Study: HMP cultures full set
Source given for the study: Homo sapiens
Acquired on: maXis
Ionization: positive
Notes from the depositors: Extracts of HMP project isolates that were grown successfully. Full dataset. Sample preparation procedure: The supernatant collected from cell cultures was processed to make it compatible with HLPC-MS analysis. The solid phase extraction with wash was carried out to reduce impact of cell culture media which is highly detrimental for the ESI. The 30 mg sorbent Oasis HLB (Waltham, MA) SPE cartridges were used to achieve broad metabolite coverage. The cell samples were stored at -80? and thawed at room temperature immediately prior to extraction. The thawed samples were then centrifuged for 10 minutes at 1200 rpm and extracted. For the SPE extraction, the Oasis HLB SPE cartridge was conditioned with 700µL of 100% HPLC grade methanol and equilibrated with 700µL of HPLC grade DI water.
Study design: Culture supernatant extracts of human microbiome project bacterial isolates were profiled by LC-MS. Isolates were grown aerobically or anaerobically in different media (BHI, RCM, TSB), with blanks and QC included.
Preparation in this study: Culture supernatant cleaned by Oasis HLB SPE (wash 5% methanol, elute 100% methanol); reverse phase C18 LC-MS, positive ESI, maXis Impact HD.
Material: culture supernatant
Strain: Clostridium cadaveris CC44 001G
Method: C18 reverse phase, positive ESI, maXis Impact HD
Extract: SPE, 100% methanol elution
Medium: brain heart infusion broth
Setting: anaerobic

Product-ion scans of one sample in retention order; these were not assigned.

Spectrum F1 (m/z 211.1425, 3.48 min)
strong (>30%): 86.0923 98.0632 114.0984 125.9866 129.9287 146.0130 148.0672 154.0710 166.1123 185.1680 198.0313
medium (5-30%): 153.0708 155.1463 167.1198 167.1500 183.1398 185.1440 186.9210

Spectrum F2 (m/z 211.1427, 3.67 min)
strong (>30%): 211.1461
medium (5-30%): 84.9571 97.0432 114.0884 138.1206 151.1477 154.0706 171.0345 175.1350 183.1513 195.1281
weak (<5%): 86.0936 100.0743 142.0092 159.9818 169.0263 176.8906

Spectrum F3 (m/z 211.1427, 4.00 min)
strong (>30%): 211.1414
medium (5-30%): 82.0638 86.0937 100.9681 102.9491 138.1216 151.0350 183.1474 186.9606 194.0783 194.1170 200.8854
weak (<5%): 84.9606 98.0562

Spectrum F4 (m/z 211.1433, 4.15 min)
strong (>30%): 211.1409
medium (5-30%): 74.9256 86.0968 98.0585 123.0984 123.1181 132.0839 138.1229 154.0697 161.9919 168.9588 183.1465 192.1136
weak (<5%): 164.9760 176.9771

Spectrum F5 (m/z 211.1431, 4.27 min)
strong (>30%): 211.1406
medium (5-30%): 86.0947 98.0565 100.0738 112.0269 125.9858 138.1283 153.0545 154.0753 167.1805 168.1337 179.9146 183.1458
weak (<5%): 114.0894 155.1592 156.9518

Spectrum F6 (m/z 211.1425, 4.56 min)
strong (>30%): 211.1391
medium (5-30%): 86.0872 98.0574 109.0991 114.0861 138.1282 139.0728 154.0674 170.9464 183.1461 184.1493 194.9079 209.1532

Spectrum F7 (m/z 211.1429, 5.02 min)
strong (>30%): 86.0942 97.0602 98.0564 110.1048 127.9882 155.0795 158.9969 164.0726 176.9796
medium (5-30%): 167.0480

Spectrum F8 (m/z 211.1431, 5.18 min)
strong (>30%): 211.1406
medium (5-30%): 84.9567 86.0960 98.0586 109.0624 120.0791 123.0797 128.9809 129.9793 143.9972 153.0624 154.0787 155.1512 157.1027 167.0933 167.1457 177.0103 196.8579
weak (<5%): 149.9358 161.9984 176.9453 177.1218

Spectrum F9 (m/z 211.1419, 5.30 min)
strong (>30%): 211.1422
medium (5-30%): 86.0943 98.0527 115.0831 154.0717 158.9264 169.0705 170.0160 176.0226 183.1484 185.1631 186.9157
weak (<5%): 126.0170 145.0400

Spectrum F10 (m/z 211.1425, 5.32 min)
strong (>30%): 211.1411
medium (5-30%): 80.9429 81.0680 98.0537 100.0710 116.9684 139.0049 142.9630 154.0737 156.1568 161.9595 195.0916 208.1974

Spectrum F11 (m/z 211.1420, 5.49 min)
strong (>30%): 211.1431
medium (5-30%): 86.0946 114.0864 129.9342 139.1297 158.9736 194.1294
weak (<5%): 149.9390

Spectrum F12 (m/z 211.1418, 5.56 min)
strong (>30%): 211.1426
medium (5-30%): 86.0963 114.0583 143.0388 182.0105 185.1646 186.9767
weak (<5%): 155.1470

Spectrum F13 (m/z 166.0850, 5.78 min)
strong (>30%): 120.0791
medium (5-30%): 84.9611 94.0507 107.0469 121.0845 125.0679 125.9660 126.9883 143.9964 166.0885
weak (<5%): 102.9687 135.0577

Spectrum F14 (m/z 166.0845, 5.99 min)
strong (>30%): 120.0788
medium (5-30%): 84.9592 99.0329 107.0447 124.0880 125.0746 125.9848 139.0952 144.9757 149.0435
weak (<5%): 103.0517

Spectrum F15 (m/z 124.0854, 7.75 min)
strong (>30%): 124.0865
medium (5-30%): 83.0588
weak (<5%): 106.0698 115.9652 116.9708

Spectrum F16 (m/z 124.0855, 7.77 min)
strong (>30%): 124.0851
weak (<5%): 83.0542 102.9469 119.9568

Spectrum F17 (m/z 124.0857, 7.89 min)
strong (>30%): 124.0868
weak (<5%): 79.0510 80.0489 105.0629 106.0616 115.9643

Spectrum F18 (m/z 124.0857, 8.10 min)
strong (>30%): 124.0867
weak (<5%): 83.0499 109.0656 115.9648

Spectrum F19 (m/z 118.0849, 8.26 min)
strong (>30%): 118.0823
medium (5-30%): 76.0421 93.0687 94.9409 103.9424

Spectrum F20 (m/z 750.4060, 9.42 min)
strong (>30%): 709.3816 710.3831 711.3752
medium (5-30%): 191.1396 219.0926 317.0408 331.1377 693.3452 694.3522 695.3472 712.3783
weak (<5%): 220.0975 224.0007 255.0433 255.1119 269.0793 271.0737 299.0245 315.0470 351.0800 387.2011 447.1513 471.1481 474.1419 655.3314 711.3146 713.3855 750.4078

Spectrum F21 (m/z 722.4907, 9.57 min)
strong (>30%): 663.4521 685.4327
medium (5-30%): 251.0456 327.0759 383.1396 439.2047 495.2691 496.2690 607.3922 608.3906 664.4506 686.4349
weak (<5%): 217.0312 226.9543 250.7998 328.0821 364.1646 381.1107 384.1194 384.1430 440.2002 495.3984 551.3256 552.3310 588.5548 609.3915 665.4606 687.4509

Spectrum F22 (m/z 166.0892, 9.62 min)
strong (>30%): 120.0819
medium (5-30%): 103.0548 121.0845 124.0872 149.0639 166.0913
weak (<5%): 93.0743 107.0455 121.1484 123.0888 131.0521 136.0846 148.0936 150.0579

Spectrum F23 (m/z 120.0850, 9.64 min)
strong (>30%): 120.0855
medium (5-30%): 103.0390 103.0581

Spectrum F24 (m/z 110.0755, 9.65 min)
strong (>30%): 88.0078 97.0124 110.0751
medium (5-30%): 89.0075

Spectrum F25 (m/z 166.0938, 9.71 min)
strong (>30%): 120.0844
medium (5-30%): 83.0593 104.0559 121.0876 122.0843 124.0904 125.0875 131.0482 147.0967

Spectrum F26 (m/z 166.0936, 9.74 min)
strong (>30%): 120.0838
medium (5-30%): 83.0653 103.0561 123.1082 124.0869 125.0815 147.1007 148.0932

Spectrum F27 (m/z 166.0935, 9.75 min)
strong (>30%): 120.0847
medium (5-30%): 124.0913 125.0913 131.0538 132.0573 149.0823
weak (<5%): 85.0346 123.1068 144.9771 149.0655

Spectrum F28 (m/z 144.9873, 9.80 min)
strong (>30%): 121.9696 131.9647 144.9877
medium (5-30%): 123.9691 133.9614
weak (<5%): 92.9363 101.9605 114.9584 115.9655 116.9741 120.9469 122.9739 127.9787 128.0554 130.9548

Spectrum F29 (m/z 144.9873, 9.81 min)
strong (>30%): 121.9701 131.9663 144.9901
medium (5-30%): 107.9703 120.0863 123.9666

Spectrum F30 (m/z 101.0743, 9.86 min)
strong (>30%): 101.0726
medium (5-30%): 100.0804 100.1044 100.9366 100.9756
